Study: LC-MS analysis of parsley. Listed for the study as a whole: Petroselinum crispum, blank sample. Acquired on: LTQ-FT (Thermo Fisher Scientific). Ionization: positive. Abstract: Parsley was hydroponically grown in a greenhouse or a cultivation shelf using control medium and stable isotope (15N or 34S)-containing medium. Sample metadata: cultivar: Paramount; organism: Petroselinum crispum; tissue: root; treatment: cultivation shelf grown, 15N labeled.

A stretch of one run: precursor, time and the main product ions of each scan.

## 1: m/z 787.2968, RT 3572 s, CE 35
{553.405 4, 563.314 12, 580.172 4, 581.231 24, 638.349 16, 639.344 100, 656.445 24, 657.299 93, 710.472 5, 711.307 22, 768.492 3, 769.450 7}

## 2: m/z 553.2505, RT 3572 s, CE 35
{373.242 100}

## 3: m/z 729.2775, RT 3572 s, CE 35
{401.330 3, 419.358 5, 477.310 4, 549.292 3, 563.270 4, 581.228 57, 598.216 8, 599.323 16, 635.390 5, 653.504 4, 710.494 24, 711.312 100}

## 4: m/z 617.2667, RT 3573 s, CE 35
{327.197 3, 359.168 11, 437.273 3, 457.143 11, 469.282 44, 471.234 5, 487.300 30, 489.191 7, 541.356 10, 549.435 4, 567.217 12, 585.227 10, 598.564 29, 599.346 100}

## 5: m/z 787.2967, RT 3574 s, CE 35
{553.364 4, 563.317 14, 580.390 4, 581.274 26, 638.390 18, 639.403 100, 656.493 25, 657.299 90, 693.314 3, 710.240 4, 711.299 25, 769.351 8}

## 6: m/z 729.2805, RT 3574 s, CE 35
{401.331 5, 419.377 5, 477.326 4, 549.508 5, 563.310 5, 581.266 64, 598.330 6, 599.326 17, 635.395 7, 653.407 5, 710.461 24, 711.343 100}

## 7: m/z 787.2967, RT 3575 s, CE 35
{563.296 10, 564.278 4, 581.233 21, 582.289 7, 639.348 86, 640.379 26, 657.265 100, 658.262 26, 711.300 22, 712.286 6, 769.347 8}

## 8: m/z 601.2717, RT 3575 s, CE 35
{273.301 6, 277.175 4, 291.207 38, 421.360 12, 439.305 4, 453.311 36, 471.358 12, 507.448 3, 525.418 4, 551.306 7, 565.443 4, 569.358 17, 582.260 5, 583.312 100}

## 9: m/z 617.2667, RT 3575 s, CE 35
{359.227 7, 457.165 4, 469.330 32, 487.266 15, 567.416 10, 585.360 7, 599.228 100}

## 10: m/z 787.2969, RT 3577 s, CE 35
{553.536 3, 563.215 15, 580.345 4, 581.283 24, 638.546 24, 639.404 99, 656.348 21, 657.315 100, 710.536 6, 711.318 24, 769.422 7}

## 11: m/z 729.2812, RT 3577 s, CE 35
{401.219 4, 419.277 4, 477.353 3, 563.216 5, 580.558 7, 581.337 51, 598.335 6, 599.387 16, 635.247 8, 653.380 5, 710.496 22, 711.326 100}

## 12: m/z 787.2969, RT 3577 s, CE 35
{553.320 3, 563.307 10, 581.293 23, 582.304 5, 639.391 90, 640.375 22, 657.267 100, 658.282 22, 711.351 21, 712.366 5, 769.296 7}

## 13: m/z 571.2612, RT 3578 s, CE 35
{181.065 6, 259.134 10, 261.244 25, 311.092 6, 422.434 10, 423.379 39, 440.484 19, 441.219 100, 495.300 23, 552.220 17, 553.281 18}

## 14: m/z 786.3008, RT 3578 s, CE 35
{562.310 11, 563.370 5, 580.233 25, 581.252 10, 637.342 9, 638.348 100, 639.432 26, 655.472 20, 656.322 94, 657.344 25, 709.680 7, 710.330 26, 711.297 7, 768.413 11}

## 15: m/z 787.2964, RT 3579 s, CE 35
{563.307 10, 581.287 22, 582.277 5, 639.377 92, 640.364 21, 657.272 100, 658.289 21, 711.297 23, 712.405 6, 769.336 8}

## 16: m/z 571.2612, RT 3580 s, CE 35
{181.059 5, 259.149 9, 261.135 26, 311.197 4, 422.318 6, 423.363 35, 440.151 13, 441.229 100, 494.359 3, 495.294 21, 552.265 19, 553.331 16}

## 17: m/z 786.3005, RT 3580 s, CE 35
{562.294 9, 563.271 5, 580.202 20, 581.229 13, 638.268 100, 639.341 24, 655.497 17, 656.314 94, 657.376 23, 709.162 4, 710.271 23, 711.339 5, 767.456 4, 768.386 9}

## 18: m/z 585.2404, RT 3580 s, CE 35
{191.052 19, 257.124 17, 275.252 22, 291.213 14, 309.196 31, 313.089 19, 333.303 17, 419.382 29, 437.315 91, 454.686 32, 455.301 81, 509.283 50, 566.479 28, 567.379 100}

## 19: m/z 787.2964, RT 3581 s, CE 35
{564.309 10, 565.390 5, 581.427 7, 582.295 18, 583.328 10, 639.355 15, 640.358 87, 641.366 36, 657.233 17, 658.301 100, 659.264 35, 712.322 24, 713.332 11, 770.377 8}

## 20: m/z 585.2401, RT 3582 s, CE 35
{191.034 18, 257.163 17, 275.187 15, 309.229 19, 313.181 20, 333.295 19, 361.253 15, 379.259 15, 419.317 29, 437.280 98, 455.178 100, 509.264 48, 566.487 23, 567.305 96}

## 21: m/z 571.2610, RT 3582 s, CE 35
{180.956 6, 259.116 10, 261.244 24, 311.129 6, 422.144 10, 423.238 42, 440.411 19, 441.233 100, 494.728 9, 495.425 18, 552.236 24, 553.349 17}

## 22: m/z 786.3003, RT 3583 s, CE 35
{562.320 10, 563.322 6, 580.167 18, 581.344 13, 637.485 12, 638.379 96, 639.418 24, 655.518 16, 656.318 100, 657.282 23, 709.440 4, 710.345 23, 711.356 5, 768.362 9}

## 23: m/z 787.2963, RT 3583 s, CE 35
{564.307 8, 565.371 4, 581.231 5, 582.288 21, 583.280 9, 639.309 16, 640.351 89, 641.367 41, 657.342 19, 658.326 100, 659.348 41, 712.292 24, 713.372 12, 770.376 9}

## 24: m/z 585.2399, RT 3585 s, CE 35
{191.049 22, 247.154 16, 257.175 16, 291.292 15, 309.271 16, 313.074 23, 361.320 14, 419.231 30, 437.169 100, 454.483 14, 455.223 77, 509.322 35, 566.453 15, 567.321 82}

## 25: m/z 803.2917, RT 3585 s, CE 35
{259.306 3, 569.262 4, 579.345 10, 596.393 8, 597.303 19, 654.350 10, 655.387 52, 672.240 36, 673.319 100, 726.433 5, 727.261 11, 784.461 8, 785.421 12}

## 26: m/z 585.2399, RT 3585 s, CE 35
{190.960 20, 247.092 16, 257.205 20, 291.173 14, 309.146 18, 313.183 23, 367.115 16, 379.255 14, 419.308 21, 437.220 86, 455.152 100, 509.316 34, 567.244 88, 568.322 20}

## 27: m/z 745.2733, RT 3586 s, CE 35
{273.134 4, 569.342 8, 570.412 5, 579.299 4, 596.275 26, 597.284 99, 613.509 4, 614.346 25, 615.404 26, 668.338 8, 669.425 4, 709.375 4, 726.335 31, 727.387 100}

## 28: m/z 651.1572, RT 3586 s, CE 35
{271.093 100, 433.160 5, 475.213 3, 519.208 64, 565.162 7, 633.266 4}

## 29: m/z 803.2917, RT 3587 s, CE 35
{569.394 3, 579.363 7, 596.456 5, 597.301 20, 654.226 6, 655.316 31, 672.443 29, 673.311 100, 727.353 12, 785.376 9}

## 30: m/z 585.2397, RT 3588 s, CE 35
{191.035 18, 231.032 15, 247.033 16, 257.288 15, 291.232 16, 309.172 16, 313.103 22, 367.102 14, 379.206 15, 419.232 23, 437.275 85, 455.171 100, 509.286 34, 567.274 89}

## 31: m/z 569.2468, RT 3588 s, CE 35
{259.203 4, 261.215 3, 389.368 7, 420.155 5, 421.270 32, 438.321 4, 439.336 15, 475.294 7, 493.312 4, 507.336 4, 550.449 34, 551.313 100}

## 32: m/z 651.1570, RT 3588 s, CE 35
{271.085 100, 433.118 5, 475.246 4, 519.138 62, 565.132 7, 633.400 3}

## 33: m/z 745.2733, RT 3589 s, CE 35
{273.143 4, 569.296 12, 570.335 5, 579.307 5, 596.410 32, 597.301 100, 613.210 6, 614.288 23, 615.388 33, 668.307 5, 669.313 4, 709.301 6, 726.290 27, 727.412 91}

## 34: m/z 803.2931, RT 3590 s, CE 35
{569.418 4, 579.291 6, 596.195 4, 597.289 23, 654.308 5, 655.341 20, 672.577 35, 673.333 100, 726.438 4, 727.303 12, 785.451 6}

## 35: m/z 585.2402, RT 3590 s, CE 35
{191.000 20, 231.035 13, 247.032 14, 257.264 16, 291.186 14, 309.215 17, 313.148 20, 333.300 14, 367.138 13, 419.242 26, 437.254 85, 455.201 100, 509.266 36, 567.253 86}

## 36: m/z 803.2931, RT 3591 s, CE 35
{579.201 3, 597.304 17, 598.305 5, 655.342 16, 656.329 5, 673.268 100, 674.258 26, 727.271 11, 728.264 3, 785.326 6}

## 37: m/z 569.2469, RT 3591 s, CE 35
{389.323 6, 420.513 6, 421.266 21, 438.348 9, 439.304 8, 493.310 4, 522.430 4, 550.455 43, 551.281 100}

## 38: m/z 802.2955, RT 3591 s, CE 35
{578.301 3, 595.349 12, 596.325 17, 597.325 9, 653.333 5, 654.347 15, 655.380 4, 671.233 37, 672.328 100, 673.377 22, 725.473 3, 726.291 12, 784.289 8}

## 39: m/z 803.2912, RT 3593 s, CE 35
{597.342 15, 598.395 4, 655.333 15, 656.415 3, 673.308 100, 674.290 21, 727.254 10, 785.328 6}

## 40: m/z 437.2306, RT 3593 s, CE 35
{189.021 3, 217.186 6, 263.240 4, 291.150 33, 301.291 6, 307.259 4, 319.152 44, 335.204 4, 419.306 100}

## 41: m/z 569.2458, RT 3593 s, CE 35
{261.265 3, 389.411 7, 420.442 9, 421.272 20, 437.318 4, 438.290 15, 439.309 8, 475.346 5, 492.124 5, 493.325 4, 522.288 6, 533.381 3, 550.523 63, 551.333 100}

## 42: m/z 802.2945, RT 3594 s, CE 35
{595.164 9, 596.241 16, 597.314 9, 653.416 5, 654.291 15, 655.411 4, 671.287 28, 672.337 100, 673.348 19, 725.314 3, 726.286 10, 783.317 3, 784.409 8}

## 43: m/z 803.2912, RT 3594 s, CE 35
{597.282 5, 598.273 15, 599.237 9, 656.386 13, 657.324 9, 673.452 24, 674.338 100, 675.277 48, 728.292 12, 729.317 7, 786.347 9, 787.439 11}

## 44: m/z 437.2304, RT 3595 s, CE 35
{189.197 3, 217.140 7, 263.240 4, 291.244 31, 301.320 5, 307.240 4, 319.204 40, 335.223 4, 419.263 100}

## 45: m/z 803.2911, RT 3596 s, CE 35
{597.265 16, 598.312 4, 655.332 13, 673.286 100, 674.288 18, 727.270 10, 785.315 6}

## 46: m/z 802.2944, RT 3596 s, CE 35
{578.202 3, 595.232 6, 596.224 15, 597.340 7, 653.313 3, 654.307 13, 655.318 3, 671.404 27, 672.326 100, 673.348 23, 725.250 3, 726.240 11, 784.348 6}

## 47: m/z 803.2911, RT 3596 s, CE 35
{571.334 4, 597.335 5, 598.277 14, 599.242 14, 656.362 12, 657.356 14, 673.323 20, 674.319 100, 675.297 78, 728.288 10, 729.394 10, 786.329 8, 787.370 16}

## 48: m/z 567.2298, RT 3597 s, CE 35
{289.211 5, 343.290 4, 373.315 4, 419.278 17, 437.181 100, 491.360 24, 521.336 15, 548.475 6, 549.343 73}

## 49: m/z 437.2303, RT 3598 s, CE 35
{189.062 3, 217.125 8, 263.177 4, 291.148 30, 297.102 3, 301.245 5, 307.284 4, 319.155 42, 335.123 4, 419.282 100}

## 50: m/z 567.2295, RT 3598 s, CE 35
{289.149 5, 343.193 4, 419.306 13, 437.153 100, 491.295 21, 521.298 11, 548.493 6, 549.355 52}

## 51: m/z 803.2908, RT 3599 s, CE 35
{597.327 5, 598.315 17, 599.334 10, 655.458 3, 656.357 11, 657.399 10, 673.402 22, 674.334 100, 675.274 62, 728.250 12, 729.321 7, 786.369 10, 787.439 13}

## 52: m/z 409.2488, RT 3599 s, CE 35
{130.982 23, 142.947 13, 159.863 4, 160.984 100, 215.036 7, 231.189 16, 243.143 44, 365.413 7, 373.264 6, 391.281 66, 400.145 4}

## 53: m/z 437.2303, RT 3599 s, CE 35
{189.104 5, 217.176 9, 263.198 4, 273.228 3, 291.160 37, 292.297 8, 297.150 4, 301.262 6, 307.283 5, 319.186 49, 320.225 13, 335.116 5, 419.314 100, 420.305 34}

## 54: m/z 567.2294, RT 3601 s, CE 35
{289.205 5, 343.259 5, 419.332 9, 437.175 100, 491.231 24, 521.308 6, 549.267 36}

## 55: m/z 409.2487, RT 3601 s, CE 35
{130.862 23, 142.944 12, 161.003 100, 214.985 10, 231.162 15, 243.247 45, 365.330 4, 373.366 4, 390.401 20, 391.395 66, 400.084 4}

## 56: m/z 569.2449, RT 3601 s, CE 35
{389.337 4, 421.303 8, 438.485 5, 439.270 21, 440.354 5, 493.303 6, 551.261 100, 552.307 21}

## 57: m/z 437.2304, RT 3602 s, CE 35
{189.147 5, 217.199 8, 263.281 5, 273.324 4, 291.168 36, 292.286 9, 297.159 5, 301.179 8, 307.188 8, 319.204 46, 320.268 12, 335.193 5, 419.278 100, 420.300 39}

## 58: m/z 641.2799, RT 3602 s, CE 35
{201.066 7, 219.088 10, 235.051 6, 253.130 9, 317.309 11, 349.247 10, 405.151 20, 447.218 6, 457.349 6, 475.255 73, 493.302 100, 605.343 9, 622.740 18, 623.363 94}

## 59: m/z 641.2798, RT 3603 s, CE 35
{200.982 7, 219.093 10, 235.106 6, 253.132 7, 289.025 5, 317.266 12, 349.233 8, 405.325 15, 475.214 74, 493.235 85, 511.211 6, 605.456 8, 622.461 15, 623.359 100}

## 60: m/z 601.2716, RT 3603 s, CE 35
{273.173 5, 421.215 22, 453.267 41, 471.377 5, 475.315 4, 507.372 5, 551.283 22, 568.263 5, 569.347 49, 583.265 100}

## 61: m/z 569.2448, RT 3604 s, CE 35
{421.225 7, 438.535 6, 439.280 24, 440.330 5, 493.277 7, 551.234 100, 552.307 20}

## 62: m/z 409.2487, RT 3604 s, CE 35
{130.985 25, 142.996 13, 159.925 3, 161.014 100, 215.075 8, 231.135 17, 243.147 44, 245.262 4, 260.258 4, 373.259 7, 391.275 75, 400.131 5}

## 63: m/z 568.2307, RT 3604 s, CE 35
{289.156 4, 343.252 3, 419.299 7, 437.243 100, 438.250 20, 491.276 23, 492.357 6, 549.329 24, 550.403 8}

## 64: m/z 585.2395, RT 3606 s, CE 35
{277.187 8, 309.222 4, 311.203 5, 313.200 4, 351.319 5, 361.292 4, 419.312 5, 436.413 12, 437.273 100, 454.701 13, 455.347 21, 509.329 16, 566.342 6, 567.242 23}

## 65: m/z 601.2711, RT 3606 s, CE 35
{273.241 4, 420.752 3, 421.408 16, 452.547 3, 453.400 35, 471.354 3, 507.347 5, 550.705 4, 551.342 16, 568.339 7, 569.357 44, 583.253 100}

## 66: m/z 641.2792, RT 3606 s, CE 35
{201.070 9, 217.064 6, 219.137 10, 235.091 8, 253.136 7, 317.318 12, 349.181 9, 405.418 12, 475.282 82, 493.207 90, 579.376 8, 605.433 9, 622.555 16, 623.342 100}

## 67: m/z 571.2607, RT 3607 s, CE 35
{243.179 17, 373.241 5, 405.361 3, 422.251 4, 423.249 27, 440.251 5, 441.274 10, 477.341 7, 495.391 5, 535.378 4, 552.230 45, 553.292 100}

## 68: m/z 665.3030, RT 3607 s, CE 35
{305.208 4, 331.178 4, 387.287 13, 413.153 4, 459.236 6, 517.462 14, 534.473 11, 535.265 100, 565.399 4, 588.662 3, 589.450 26, 647.414 11}

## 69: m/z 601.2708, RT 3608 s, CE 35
{273.263 3, 421.306 19, 453.266 41, 471.335 4, 475.378 3, 507.382 4, 550.546 3, 551.363 19, 568.501 9, 569.379 46, 583.237 100}

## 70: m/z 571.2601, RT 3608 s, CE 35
{243.187 19, 373.301 6, 405.347 4, 423.305 23, 440.142 4, 441.321 9, 477.304 8, 495.437 4, 535.420 4, 552.387 37, 553.314 100}

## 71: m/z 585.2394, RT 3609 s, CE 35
{247.112 3, 257.210 3, 277.249 6, 309.242 3, 311.232 9, 351.203 5, 361.294 4, 419.263 6, 437.174 100, 454.479 6, 455.308 27, 509.325 12, 566.489 6, 567.305 19}

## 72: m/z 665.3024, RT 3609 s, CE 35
{305.131 5, 329.184 3, 331.198 5, 387.232 12, 459.052 4, 517.318 12, 535.179 100, 565.376 5, 589.422 22, 646.881 4, 647.511 9}

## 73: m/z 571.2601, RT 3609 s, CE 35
{243.233 12, 423.237 16, 441.194 9, 477.359 5, 535.302 4, 553.275 100, 554.248 10}

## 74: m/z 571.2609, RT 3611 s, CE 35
{243.186 22, 373.241 6, 423.233 24, 441.303 7, 477.229 8, 535.391 5, 552.469 28, 553.293 100}

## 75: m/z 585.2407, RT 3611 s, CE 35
{257.190 4, 275.196 4, 277.249 6, 309.072 6, 311.174 13, 351.171 4, 361.256 8, 419.258 5, 437.162 100, 455.342 26, 491.347 4, 509.392 15, 566.353 7, 567.388 30}

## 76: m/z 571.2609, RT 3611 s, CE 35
{243.163 9, 423.258 14, 441.185 7, 477.304 4, 535.321 4, 553.257 100, 554.259 5}

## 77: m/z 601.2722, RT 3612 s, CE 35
{421.247 10, 422.299 21, 453.302 21, 454.345 34, 471.408 3, 508.368 5, 551.257 11, 552.256 25, 569.318 26, 570.336 54, 583.406 41, 584.306 100}

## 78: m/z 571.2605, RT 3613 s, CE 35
{243.208 10, 423.254 15, 441.205 6, 477.357 4, 535.297 4, 553.261 100}

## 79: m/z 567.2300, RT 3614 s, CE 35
{388.326 4, 389.419 7, 403.364 4, 420.179 5, 421.320 17, 437.258 13, 438.210 48, 439.313 20, 475.349 4, 491.372 6, 492.276 39, 493.385 18, 550.251 54, 551.314 100}

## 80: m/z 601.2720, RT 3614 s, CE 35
{421.280 10, 422.328 17, 453.536 17, 454.392 31, 472.127 4, 476.276 4, 551.181 6, 552.326 25, 569.257 17, 570.387 62, 583.429 26, 584.392 100}

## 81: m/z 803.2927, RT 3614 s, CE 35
{493.383 3, 569.368 5, 579.347 8, 596.340 9, 597.253 25, 654.457 9, 655.313 31, 671.735 6, 672.461 26, 673.313 100, 726.510 5, 727.383 11, 784.480 5, 785.333 12}

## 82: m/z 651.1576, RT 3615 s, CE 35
{271.066 100, 433.164 5, 475.269 3, 503.221 7, 519.156 70, 565.094 6, 633.434 14}

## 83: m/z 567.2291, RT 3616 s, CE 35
{388.413 8, 389.388 9, 403.275 5, 420.190 6, 421.351 20, 437.169 7, 438.227 31, 439.362 18, 475.269 5, 491.416 4, 492.308 33, 493.340 14, 550.423 51, 551.296 100}

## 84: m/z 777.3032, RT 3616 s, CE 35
{449.195 3, 628.516 14, 629.337 100, 646.266 6, 647.357 10, 701.400 17, 758.297 5, 759.393 5}

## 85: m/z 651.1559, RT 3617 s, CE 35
{271.044 100, 433.090 4, 475.252 5, 503.457 6, 519.230 68, 565.135 4, 632.661 5, 633.429 11}

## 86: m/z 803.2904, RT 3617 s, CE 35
{568.139 3, 569.395 5, 579.371 5, 596.233 10, 597.284 29, 654.368 12, 655.420 23, 671.473 3, 672.413 35, 673.293 100, 726.380 4, 727.423 10, 784.340 4, 785.363 15}

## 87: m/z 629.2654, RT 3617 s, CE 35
{277.185 5, 421.252 21, 463.347 3, 481.255 100, 498.736 8, 499.352 22, 553.363 17, 569.401 5, 611.414 9}

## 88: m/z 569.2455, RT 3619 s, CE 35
{259.265 4, 388.465 7, 389.271 6, 403.113 4, 420.071 5, 421.199 26, 438.262 12, 439.201 14, 475.261 7, 492.254 16, 493.338 11, 533.289 6, 550.245 29, 551.278 100}

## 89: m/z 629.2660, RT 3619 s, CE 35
{277.288 5, 395.257 3, 403.318 5, 421.317 17, 481.214 100, 499.264 28, 553.412 15, 611.305 7}

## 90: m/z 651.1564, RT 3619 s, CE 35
{271.041 100, 433.243 5, 503.359 5, 519.205 67, 565.157 7, 632.342 3, 633.348 9}

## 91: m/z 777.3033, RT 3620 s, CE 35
{611.347 3, 628.245 12, 629.375 100, 646.330 5, 647.193 11, 701.410 17, 758.286 6, 759.324 7}
